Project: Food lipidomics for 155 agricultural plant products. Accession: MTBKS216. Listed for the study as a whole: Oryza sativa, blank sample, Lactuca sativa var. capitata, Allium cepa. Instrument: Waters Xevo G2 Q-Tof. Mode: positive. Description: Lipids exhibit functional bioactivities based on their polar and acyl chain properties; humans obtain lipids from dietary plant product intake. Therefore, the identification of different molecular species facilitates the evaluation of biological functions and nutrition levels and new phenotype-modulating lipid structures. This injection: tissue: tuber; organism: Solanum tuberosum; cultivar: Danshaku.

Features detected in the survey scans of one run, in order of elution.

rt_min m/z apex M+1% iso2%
0.87 155.110 2.5e2 - -
0.87 301.207 2.2e2 - -
0.88 149.025 2.3e2 - -
0.88 293.211 4.0e2 - -
0.89 155.978 5.1e2 - -
0.90 199.171 3.7e2 - -
0.90 144.985 4.3e2 - -
0.91 304.299 2.2e2 - -
0.93 288.286 5.1e2 - -
0.93 190.961 6.8e2 - -
0.93 213.183 2.2e2 - -
0.94 153.130 3.3e2 - -
0.95 188.957 6.8e2 - -
0.95 293.209 6.8e2 - -
0.95 170.125 3.5e2 - -
0.95 155.974 3.4e2 - -
0.96 251.187 2.7e2 - -
0.97 182.988 5.3e2 - -
0.97 128.107 3.7e2 - -
0.98 149.933 7.5e2 - -
0.98 293.203 3.2e2 - -
0.98 146.983 3.9e2 - -
0.98 279.099 2.2e2 - -
0.99 170.131 4.8e2 - -
0.99 190.955 6.9e2 - -
0.99 203.111 3.0e2 - -
1.00 147.935 7.2e2 - -
1.00 149.023 2.9e2 - -
1.00 173.120 2.4e2 - -
1.00 182.986 4.4e2 - -
1.00 155.111 3.1e2 - -
1.00 129.104 3.0e2 - -
1.02 155.979 4.8e2 - -
1.02 190.960 4.7e2 - -
1.02 215.170 2.8e2 - -
1.03 147.930 8.0e2 - -
1.03 155.108 3.8e2 - -
1.03 293.213 4.1e2 - -
1.04 221.128 3.9e2 - -
1.04 199.164 3.7e2 - -
1.04 277.181 3.1e2 - -
1.04 199.171 3.1e2 - -
1.06 301.216 2.9e2 - -
1.06 171.149 7.8e2 - -
1.06 294.207 4.3e2 - -
1.06 185.115 5.0e2 - -
1.08 170.127 6.7e2 - -
1.08 295.225 6.5e2 - -
1.09 196.997 5.8e2 - -
1.09 155.970 2.4e2 - -
1.09 149.929 6.5e2 - -
1.12 197.003 6.8e2 - -
1.12 169.133 3.9e2 - -
1.12 199.171 4.8e2 - -
1.12 144.982 4.5e2 - -
1.12 141.092 2.8e2 - -
1.12 146.980 2.6e2 - -
1.12 301.216 2.2e2 - -
1.13 149.932 7.1e2 - -
1.13 155.109 3.3e2 - -
1.13 391.294 3.1e2 - -
1.16 199.169 3.8e2 - -
1.16 155.976 4.9e2 - -
1.18 149.022 2.9e2 - -
1.18 227.197 2.2e2 - -
1.19 190.957 7.6e2 - -
1.19 170.123 4.1e2 - -
1.20 153.124 3.9e2 - -
1.20 275.199 3.5e2 - -
1.20 197.000 7.5e2 - -
1.20 293.210 4.1e2 - -
1.20 149.026 4.0e2 - -
1.20 391.277 3.2e2 - -
1.20 129.102 3.6e2 - -
1.20 199.165 3.3e2 - -
1.21 316.324 3.4e2 - -
1.21 182.992 2.8e2 - -
1.21 234.048 2.2e2 - -
1.21 275.203 6.5e2 - -
1.21 170.130 4.6e2 - -
1.23 147.927 8.2e2 - -
1.23 182.983 5.9e2 - -
1.23 293.219 4.3e2 - -
1.23 207.156 3.4e2 - -
1.23 169.129 4.3e2 - -
1.23 301.213 3.4e2 - -
1.23 146.982 3.0e2 - -
1.24 216.027 4.7e2 - -
1.24 144.983 4.5e2 - -
1.24 185.117 2.3e2 - -
1.24 267.168 4.1e2 - -
1.24 251.188 3.5e2 - -
1.25 293.213 3.4e2 - -
1.25 199.172 2.8e2 - -
1.26 197.003 5.7e2 - -
1.26 301.141 2.5e2 - -
1.26 251.123 4.1e2 - -
1.26 182.987 3.4e2 - -
1.27 211.103 2.2e2 - -
1.27 280.160 2.2e2 - -
